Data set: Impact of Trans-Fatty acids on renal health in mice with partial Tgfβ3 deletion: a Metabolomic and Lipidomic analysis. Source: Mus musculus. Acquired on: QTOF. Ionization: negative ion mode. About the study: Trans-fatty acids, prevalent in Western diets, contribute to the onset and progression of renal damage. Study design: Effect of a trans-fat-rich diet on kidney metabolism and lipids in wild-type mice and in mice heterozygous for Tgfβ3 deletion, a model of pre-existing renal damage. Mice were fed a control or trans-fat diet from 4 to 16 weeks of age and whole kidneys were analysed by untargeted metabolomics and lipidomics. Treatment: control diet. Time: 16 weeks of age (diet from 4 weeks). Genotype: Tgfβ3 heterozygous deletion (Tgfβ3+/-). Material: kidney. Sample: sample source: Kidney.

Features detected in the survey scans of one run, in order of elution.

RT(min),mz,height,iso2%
34.19,99.945,1.1e3,-
34.19,182.987,9.6e2,-
34.23,241.072,1.2e3,-
34.23,268.979,1.1e3,-
34.24,310.965,2.0e3,-
34.28,266.970,9.6e2,-
34.29,323.035,9.6e2,-
34.34,255.942,1.0e3,-
34.36,384.954,1.1e3,-
34.36,226.918,1.0e3,-
34.38,253.921,1.2e3,-
34.38,310.986,1.1e3,-
34.38,386.984,1.1e3,-
34.39,304.031,2.4e3,-
34.39,160.932,1.2e3,-
34.41,316.969,1.1e3,-
34.43,235.925,1.8e3,-
34.46,248.081,4.3e3,-
34.46,888.936,3.4e3,-
34.46,176.950,1.4e3,-
34.48,184.003,1.9e3,-
34.48,140.959,1.1e3,-
34.49,281.969,2.4e3,-
34.49,230.012,1.7e3,-
34.49,358.957,1.3e3,-
34.49,124.946,1.1e3,-
34.51,275.017,1.0e3,-
34.53,151.891,1.4e3,-
34.53,210.950,1.2e3,-
34.54,172.966,1.5e3,-
34.54,157.007,1.4e3,-
34.54,327.974,9.8e2,-
34.58,345.955,1.1e3,-
34.59,248.582,1.8e3,-
34.66,218.884,1.3e3,-
34.73,426.892,1.0e3,-
34.74,227.914,1.1e3,-
34.74,268.982,9.6e2,-
34.76,253.925,1.1e3,-
34.83,305.028,1.5e3,-
34.84,119.932,1.2e3,-
34.86,296.991,1.3e3,-
34.88,271.903,1.3e3,-
34.89,209.930,1.2e3,-
34.91,160.893,9.4e2,-
34.93,218.977,1.2e3,-
34.93,218.884,1.1e3,-
34.98,384.953,9.5e2,-
35.01,158.949,1.4e3,-
35.03,156.995,1.4e3,-
35.03,157.008,1.3e3,-
35.03,242.950,1.2e3,-
35.03,256.952,9.4e2,-
35.08,152.994,1.6e3,-
35.13,157.000,1.3e3,-
35.13,432.002,1.1e3,-
35.13,158.979,9.6e2,-
35.14,209.929,9.8e2,-
35.16,221.967,1.2e3,-
35.18,242.948,1.3e3,-
35.18,99.945,9.4e2,-
35.19,218.980,1.0e3,-
35.23,345.956,1.1e3,-
35.24,377.049,1.9e3,-
35.24,218.885,9.5e2,-
35.26,310.967,1.4e3,-
35.33,253.921,1.6e3,-
35.36,431.996,1.1e3,-
35.39,218.978,1.1e3,-
35.41,235.925,1.8e3,-
35.41,249.018,1.1e3,-
35.43,174.999,1.3e3,-
35.43,297.903,1.2e3,-
35.44,156.997,1.4e3,-
35.48,356.988,9.9e2,-
35.49,140.941,1.6e3,-
35.51,310.986,1.2e3,-
35.56,431.998,1.1e3,-
35.64,253.924,1.2e3,-
35.66,938.932,1.8e3,-
35.66,311.963,1.2e3,-
35.68,323.036,1.1e3,-
35.69,152.994,1.4e3,-
35.76,221.970,1.1e3,-
35.78,157.001,1.3e3,-
35.84,504.026,1.0e3,-
35.86,186.933,1.1e3,-
35.89,311.960,1.1e3,-
36.08,310.965,1.7e3,-
36.08,100.953,9.7e2,-
36.09,357.983,1.9e3,-
36.11,253.920,1.4e3,-
36.11,311.961,9.6e2,-
36.14,157.000,1.2e3,-
36.23,431.993,9.5e2,-
36.24,594.963,2.4e3,-
36.24,289.906,1.0e3,-
36.34,151.890,1.5e3,-
36.36,256.935,1.4e3,-
36.36,221.969,1.1e3,-
36.36,157.001,1.0e3,-
36.38,181.991,1.0e3,-
36.39,156.996,1.2e3,-
36.48,432.001,1.1e3,-
36.49,285.928,9.8e2,-
36.56,176.950,9.5e2,-
36.63,253.921,1.6e3,-
36.64,146.956,1.8e3,-
36.81,119.010,9.8e2,-
36.84,120.941,1.0e3,-
36.89,256.953,1.3e3,-
36.91,432.000,9.6e2,-
37.03,352.859,2.2e3,-
37.04,136.863,9.8e2,-
37.06,180.899,1.4e3,-
37.09,182.897,9.6e2,-
37.11,156.997,1.1e3,-
37.18,644.959,3.4e3,-
37.18,158.950,1.3e3,-
37.18,311.963,1.1e3,-
37.19,152.994,1.2e3,-
37.21,239.905,2.0e3,-
37.21,146.956,1.7e3,-
37.26,297.903,1.0e3,-
37.34,242.945,1.2e3,-
37.34,186.935,9.7e2,-
37.41,221.970,1.0e3,-
37.44,327.185,1.1e3,-
37.46,235.925,2.1e3,-
37.51,631.964,9.5e2,-
37.53,239.905,1.7e3,-
37.56,102.934,9.5e2,-
37.64,165.939,1.4e3,-
37.66,235.925,1.5e3,-
37.66,186.935,1.2e3,-
37.73,310.986,9.7e2,-
37.74,292.984,1.2e3,-
37.74,156.996,1.0e3,-
37.79,152.994,1.5e3,-
37.81,221.971,1.1e3,-
37.84,180.913,2.0e3,-
37.96,221.970,1.1e3,-
37.98,158.949,1.3e3,-
38.14,253.921,1.6e3,-
38.18,152.994,1.2e3,-
38.36,100.953,1.0e3,-
38.46,292.982,1.2e3,-
38.51,235.925,1.5e3,-
38.71,152.995,1.5e3,-
38.74,196.970,1.1e3,-
38.81,218.980,1.0e3,-
38.83,235.926,1.8e3,-
38.83,253.918,1.3e3,-
38.93,102.934,1.1e3,-
38.96,352.859,1.8e3,-
39.04,158.892,9.6e2,-
39.08,248.963,9.6e2,-
39.11,292.983,9.5e2,-
39.23,154.991,2.6e3,-
39.36,152.994,1.0e3,-
39.41,235.925,1.9e3,-
39.48,221.975,1.1e3,-
39.53,241.056,1.1e3,-
39.54,146.956,1.6e3,-
39.59,352.860,1.6e3,-
39.61,236.950,1.2e3,-
39.63,292.981,9.4e2,-
39.66,534.026,9.6e2,-
39.68,154.991,2.6e3,-
39.81,93.035,2.3e3,-
39.84,172.867,1.1e3,-
39.88,92.027,1.6e3,-
39.88,214.059,1.0e3,-
